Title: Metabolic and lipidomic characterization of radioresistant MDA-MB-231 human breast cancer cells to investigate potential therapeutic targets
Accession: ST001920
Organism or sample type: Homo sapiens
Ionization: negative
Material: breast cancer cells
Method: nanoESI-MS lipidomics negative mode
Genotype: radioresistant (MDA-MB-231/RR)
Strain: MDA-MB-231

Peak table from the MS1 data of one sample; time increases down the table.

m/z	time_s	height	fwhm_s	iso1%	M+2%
606.6	12	5.3e3	9	-	-
579.0	12	4.6e3	7	-	-
1068.3	12	3.5e3	11	-	-
1058.9	12	2.9e3	2	78	-
818.4	12	6.4e3	5	-	-
606.1	12	3.9e3	7	-	-
1042.2	12	3.6e3	12	-	-
790.0	12	4.4e3	4	-	-
641.9	12	3.1e3	8	65	-
641.3	12	2.8e3	2	-	-
792.5	12	2.8e3	2	-	-
744.5	12	2.7e3	3	-	-
749.6	12	4.5e3	5	-	-
764.7	12	3.1e3	2	-	-
559.8	12	4.7e3	7	-	-
615.2	12	4.6e3	6	-	-
766.6	12	4.1e3	9	-	-
861.5	12	3.8e3	9	-	-
762.8	12	3.0e3	1	67	-
641.1	12	2.8e3	9	-	-
596.2	13	6.8e3	1	-	-
610.8	13	6.1e3	6	-	-
865.5	13	2.7e3	1	65	-
595.2	13	6.2e3	10	-	-
534.5	13	5.3e3	2	-	-
580.1	13	5.2e3	2	-	-
607.6	13	4.8e3	5	-	-
617.2	13	3.8e3	4	-	-
1014.5	13	3.1e3	4	-	-
789.3	13	6.3e3	2	-	-
607.1	13	5.6e3	6	-	-
600.1	13	4.9e3	10	-	-
1067.7	13	4.1e3	8	-	-
1061.9	13	3.0e3	6	-	-
1013.0	13	2.7e3	3	101	-
1038.4	13	3.0e3	1	-	-
832.5	13	2.9e3	8	-	-
605.0	13	2.8e3	11	-	-
538.2	13	6.2e3	5	-	-
785.1	13	5.5e3	7	-	-
576.1	13	4.8e3	3	-	-
595.5	13	4.7e3	1	-	-
592.5	13	4.5e3	1	-	-
883.5	13	4.2e3	2	-	-
593.4	13	4.0e3	2	-	-
776.6	13	3.5e3	11	-	-
1012.5	13	3.4e3	3	-	-
630.5	13	3.0e3	1	-	-
508.3	13	2.8e3	4	-	-
641.5	13	2.7e3	4	-	-
615.1	13	4.0e3	3	-	-
863.8	13	3.8e3	1	80	-
1042.5	13	2.7e3	10	-	-
578.0	13	6.9e3	7	-	-
718.7	13	4.6e3	2	-	-
568.6	13	4.3e3	2	-	-
1063.9	13	3.4e3	2	-	-
582.5	13	6.7e3	5	-	-
806.3	13	4.6e3	9	-	-
614.4	13	3.3e3	1	-	-
1058.3	13	3.2e3	3	-	-
767.6	13	2.9e3	4	-	-
609.7	14	6.4e3	8	-	-
550.1	14	4.3e3	9	-	-
757.6	14	3.2e3	7	-	-
604.4	14	2.9e3	2	-	-
625.8	14	2.8e3	6	-	-
536.0	14	6.5e3	12	-	-
762.1	14	4.4e3	12	-	-
719.6	14	4.2e3	6	-	-
792.6	14	3.1e3	2	-	-
844.4	14	3.0e3	3	-	-
831.5	14	2.9e3	2	-	-
538.7	14	5.2e3	8	-	-
1041.3	14	3.0e3	5	-	-
748.7	14	6.6e3	2	-	-
887.6	14	6.4e3	4	-	-
560.5	14	4.6e3	3	-	-
511.2	14	4.1e3	4	-	-
1068.6	14	4.0e3	4	-	-
1067.2	14	3.4e3	16	-	-
1062.8	14	3.3e3	5	-	-
534.2	14	3.2e3	6	-	-
613.5	14	4.3e3	11	-	-
1039.8	14	3.8e3	13	-	-
783.8	14	3.7e3	6	-	-
865.4	14	3.4e3	7	-	-
631.0	14	3.4e3	1	-	-
744.5	14	3.2e3	6	-	-
635.2	14	2.8e3	8	-	-
608.2	14	6.4e3	3	-	-
835.5	14	5.5e3	5	-	-
1066.5	14	3.7e3	5	-	-
1066.5	14	3.7e3	11	-	-
716.5	14	3.3e3	4	-	-
1060.6	14	2.9e3	4	-	-
659.3	14	2.9e3	5	-	-
761.1	14	6.9e3	12	-	-
835.8	14	5.1e3	2	-	-
632.0	14	5.0e3	8	-	-
757.8	14	4.8e3	6	-	-
567.7	14	4.1e3	2	-	-
618.2	14	3.7e3	7	-	-
510.1	14	3.2e3	3	-	-
812.5	14	2.9e3	6	58	-
1074.7	14	2.9e3	7	-	-
749.8	14	2.9e3	1	-	-
568.1	14	6.0e3	7	-	-
809.1	14	5.4e3	4	-	-
863.6	14	4.8e3	3	-	-
775.6	14	4.2e3	6	-	-
1014.5	14	4.0e3	2	-	-
774.4	14	4.0e3	6	-	-
626.3	14	4.0e3	10	-	-
597.4	14	3.4e3	1	-	-
820.4	14	3.2e3	7	-	-
549.4	14	3.2e3	5	-	-
648.2	14	2.8e3	8	-	-
534.6	15	5.3e3	3	-	-
630.5	15	4.2e3	6	-	-
598.1	15	4.0e3	4	-	-
836.5	15	3.8e3	9	83	-
599.3	15	3.4e3	8	-	-
888.6	15	3.4e3	3	66	-
593.6	15	6.5e3	2	-	-
595.8	15	5.6e3	3	-	-
538.0	15	4.8e3	6	-	-
630.1	15	3.4e3	8	-	-
773.6	15	2.9e3	6	-	-
625.2	15	2.7e3	4	-	-
818.4	15	6.7e3	7	-	-
618.0	15	3.5e3	14	-	-
1068.8	15	3.3e3	7	-	-
569.2	15	3.3e3	5	-	-
833.5	15	3.0e3	6	-	-
624.1	15	2.9e3	11	-	-
834.0	15	2.9e3	7	-	-
636.9	15	2.8e3	6	-	-
1054.3	15	2.8e3	3	-	-
558.1	15	4.8e3	4	-	-
812.5	15	3.9e3	3	-	-
721.6	15	3.8e3	6	-	-
791.6	15	2.9e3	1	-	-
559.2	15	5.9e3	4	-	-
718.6	15	5.0e3	3	-	-
540.1	15	4.7e3	11	-	-
766.5	15	3.6e3	3	-	-
1038.6	15	3.2e3	7	-	-
744.6	15	3.2e3	9	-	-
693.6	15	3.1e3	1	-	-
641.0	15	3.0e3	5	-	-
1029.7	15	3.0e3	5	-	-
883.6	15	2.9e3	4	-	-
607.8	15	5.4e3	3	-	-
784.1	15	4.4e3	16	-	-
552.1	15	4.3e3	7	-	-
631.1	15	3.7e3	6	-	-
634.0	15	3.3e3	9	-	-
718.5	15	6.8e3	3	-	-
587.4	15	5.3e3	2	-	-
567.1	15	5.2e3	3	-	-
560.1	15	4.9e3	11	-	-
746.7	15	3.1e3	4	-	-
1086.6	15	3.0e3	5	-	-
1088.4	15	2.8e3	5	77	-
592.1	15	6.1e3	15	-	-
596.4	15	6.1e3	1	-	-
580.2	15	5.1e3	5	-	-
888.6	15	3.3e3	6	-	-
1032.6	15	2.7e3	4	-	-
536.2	16	6.7e3	4	-	-
761.2	16	6.6e3	12	-	-
790.4	16	6.0e3	11	56	-
775.6	16	4.0e3	5	-	-
551.2	16	3.9e3	9	-	-
758.6	16	3.8e3	10	-	-
811.4	16	3.4e3	16	-	-
509.1	16	5.4e3	9	36	-
511.1	16	4.5e3	4	-	-
861.6	16	3.9e3	12	-	-
1062.5	16	3.7e3	5	75	-
745.6	16	2.9e3	7	-	-
1076.7	16	2.7e3	1	58	-
614.1	16	5.0e3	3	-	-
832.4	16	3.9e3	12	-	-
1040.4	16	3.7e3	4	-	-
577.3	16	3.3e3	1	-	-
631.5	16	3.0e3	7	-	-
819.5	16	4.5e3	7	-	-
556.4	16	3.3e3	5	-	-
1042.4	16	3.1e3	8	-	-
719.6	16	4.2e3	3	72	-
774.5	16	3.3e3	8	-	-
749.6	16	3.2e3	6	-	-
1012.5	16	3.8e3	4	-	-
1062.8	16	3.4e3	2	-	-
567.0	16	5.1e3	7	-	-
616.6	16	5.0e3	3	-	-
810.3	16	4.3e3	10	-	-
634.9	16	3.1e3	5	-	-
762.6	16	2.9e3	1	-	-
550.5	16	2.8e3	2	-	-
558.7	17	6.2e3	3	-	-
819.4	17	4.7e3	6	-	-
834.5	17	3.8e3	1	-	-
831.4	17	3.8e3	11	-	-
693.5	17	2.8e3	12	-	-
613.8	17	5.1e3	4	-	-
632.3	17	4.1e3	4	-	-
593.2	17	4.0e3	4	-	-
816.4	17	3.1e3	14	-	-
1058.6	17	2.9e3	8	83	-
806.3	17	2.9e3	1	-	-
844.5	17	2.7e3	5	-	-
808.4	17	5.9e3	7	-	-
1068.2	17	4.0e3	3	-	-
1041.6	17	3.5e3	4	-	-
510.3	17	3.3e3	3	-	-
624.6	17	2.9e3	3	-	-
804.6	17	2.9e3	16	-	-
641.7	17	2.7e3	3	-	-
764.6	17	2.7e3	6	-	-
575.8	17	2.7e3	1	-	-
595.2	17	5.8e3	5	-	-
550.1	17	5.3e3	7	-	-
567.5	17	3.5e3	1	-	-
831.6	17	3.2e3	2	-	-
1066.5	17	3.1e3	4	-	-
1087.1	17	2.8e3	9	-	-
862.5	17	2.8e3	6	-	-
597.2	17	5.3e3	4	-	-
576.0	17	4.8e3	7	-	-
591.4	17	3.5e3	4	-	-
836.3	17	3.0e3	1	-	-
598.9	17	3.0e3	10	-	-
611.9	17	6.1e3	2	-	-
561.6	17	6.0e3	6	-	-
609.4	17	5.2e3	2	-	-
509.0	17	4.6e3	10	-	-
600.9	17	2.7e3	8	-	-
590.1	17	5.6e3	11	-	-
589.8	17	5.3e3	4	-	-
599.8	17	3.7e3	8	-	-
593.6	17	5.4e3	2	-	-
617.1	17	4.1e3	5	-	-
640.0	17	3.8e3	11	-	-
749.5	17	3.4e3	4	-	-
838.5	17	3.2e3	7	60	-
623.4	17	3.1e3	1	-	-
656.2	17	2.9e3	2	-	-
1090.3	17	2.8e3	8	-	-
818.5	18	6.9e3	7	48	-
580.4	18	4.7e3	3	-	-
863.6	18	4.4e3	3	-	-
783.9	18	3.9e3	4	-	-
538.1	18	6.8e3	7	-	-
587.9	18	4.9e3	9	-	-
750.6	18	4.2e3	4	-	-
809.4	18	4.0e3	2	-	-
1030.7	18	3.6e3	7	-	-
776.7	18	3.1e3	2	-	-
599.1	18	2.9e3	4	-	-
567.2	18	4.9e3	5	-	-
834.6	18	4.5e3	3	-	-
831.5	18	4.5e3	4	-	-
626.1	18	4.1e3	10	-	-
511.0	18	3.8e3	5	-	-
599.9	18	3.7e3	1	-	-
598.2	18	3.5e3	4	-	-
606.8	18	6.2e3	13	-	-
748.6	18	6.0e3	3	-	-
806.9	18	4.9e3	6	-	-
864.6	18	3.4e3	7	-	-
642.1	18	3.3e3	11	60	-
719.9	18	2.8e3	2	-	-
557.0	18	4.7e3	4	-	-
630.4	18	4.6e3	9	-	-
1086.2	18	2.8e3	13	103	-
1078.1	18	2.8e3	1	-	-
761.4	18	6.7e3	8	-	-
632.7	18	4.0e3	18	-	-
615.1	18	4.0e3	8	-	-
776.6	18	3.8e3	6	-	-
819.7	18	3.2e3	1	-	-
1041.5	18	3.1e3	10	-	-
551.9	18	3.1e3	1	-	-
569.1	18	3.0e3	6	-	-
1061.4	18	2.9e3	11	-	-
718.5	18	5.7e3	5	-	-
820.5	18	3.3e3	7	80	-
641.2	18	2.7e3	8	-	-
613.1	18	5.8e3	16	-	-
600.1	18	4.7e3	12	57	-
766.5	18	3.7e3	7	-	-
791.4	18	3.6e3	5	64	-
789.9	18	3.6e3	4	-	-
773.7	18	3.5e3	7	-	-
883.5	18	3.3e3	10	76	-
592.3	19	5.3e3	5	-	-
613.3	19	4.3e3	10	-	-
775.6	19	3.8e3	4	-	-
805.7	19	3.6e3	14	-	-
593.2	19	3.4e3	7	-	-
1040.0	19	3.2e3	13	-	-
864.6	19	3.1e3	6	-	-
548.9	19	2.9e3	5	-	-
716.5	19	2.8e3	4	-	-
618.9	19	2.8e3	7	-	-
510.1	19	2.8e3	8	-	-
580.1	19	6.7e3	7	-	-
886.7	19	5.8e3	1	-	-
591.7	19	4.3e3	3	-	-
576.0	19	4.1e3	12	-	-
556.3	19	3.3e3	8	-	-
888.6	19	3.2e3	8	-	-
578.1	19	6.9e3	9	-	-
1040.6	19	3.9e3	8	-	-
509.3	19	3.8e3	3	-	-
1062.9	19	3.4e3	2	-	-
598.2	19	3.8e3	11	-	-
567.4	19	3.7e3	1	-	-
639.4	19	3.1e3	10	-	-
614.1	19	4.9e3	7	-	-
1061.5	19	3.5e3	12	-	-
628.1	19	3.1e3	7	-	-
640.9	19	2.8e3	10	-	-
883.7	19	2.8e3	2	-	-
719.6	19	4.1e3	5	-	-
618.1	19	3.4e3	4	-	-
767.5	19	2.8e3	2	-	-
863.2	19	2.7e3	2	-	-
1030.2	19	2.7e3	3	-	-
835.7	19	4.9e3	4	-	-
560.5	19	4.0e3	5	-	-
558.0	19	3.8e3	6	-	-
569.1	19	3.3e3	10	-	-
745.4	19	3.0e3	3	-	-
1064.8	19	3.0e3	13	-	-
775.9	19	2.7e3	1	-	-
596.2	19	6.9e3	5	45	-
759.5	19	6.3e3	4	-	-
792.5	19	3.5e3	5	-	-
556.6	19	3.5e3	1	-	-
721.7	19	2.7e3	1	-	-
558.2	20	4.8e3	10	-	-
551.2	20	4.4e3	4	-	-
581.8	20	3.5e3	2	-	-
844.5	20	3.2e3	8	82	-
639.8	20	3.0e3	4	-	-
618.1	20	3.0e3	5	-	-
783.2	20	2.9e3	6	-	-
595.6	20	5.4e3	2	-	-
550.0	20	4.9e3	4	-	-
774.5	20	3.3e3	4	-	-
577.5	20	3.1e3	2	-	-
751.5	20	3.0e3	11	-	-
624.1	20	3.0e3	10	-	-
512.1	20	2.9e3	9	-	-
617.6	20	2.9e3	5	-	-
591.1	20	4.1e3	3	-	-
534.3	20	3.7e3	6	-	-
615.2	20	3.2e3	2	-	-
624.4	20	3.1e3	6	-	-
834.8	20	3.0e3	4	-	-
1038.5	20	2.9e3	6	87	-
594.9	20	5.4e3	9	-	-
609.5	20	5.2e3	3	-	-
863.6	20	5.1e3	6	51	-
539.3	20	4.8e3	2	-	-
508.7	20	4.0e3	1	-	-
844.7	20	3.1e3	2	-	-
837.4	20	2.8e3	7	-	-
607.0	20	5.9e3	13	-	-
606.2	20	3.9e3	8	-	-
632.0	20	3.7e3	3	-	-
591.4	20	3.2e3	5	-	-
1040.8	20	3.1e3	3	-	-
865.4	20	3.0e3	6	83	-
533.0	20	2.7e3	6	-	-
748.6	20	6.3e3	4	-	-
758.2	20	5.1e3	6	-	-
591.8	20	3.6e3	2	-	-
1085.8	20	2.8e3	1	-	-
812.2	20	2.7e3	6	-	-
790.5	21	6.6e3	9	-	-
536.5	21	6.5e3	2	-	-
556.9	21	4.6e3	8	-	-
776.6	21	4.0e3	10	-	-
693.6	21	3.1e3	7	-	-
1028.9	21	2.9e3	4	-	-
758.0	21	4.6e3	3	-	-
630.1	21	4.6e3	4	-	-
722.5	21	4.3e3	2	-	-
761.8	21	4.2e3	3	-	-
593.5	21	3.9e3	1	-	-
1062.5	21	3.5e3	7	-	-
871.6	21	2.8e3	2	81	-
582.3	21	6.2e3	8	-	-
818.7	21	4.5e3	1	-	-
819.4	21	3.9e3	6	-	-
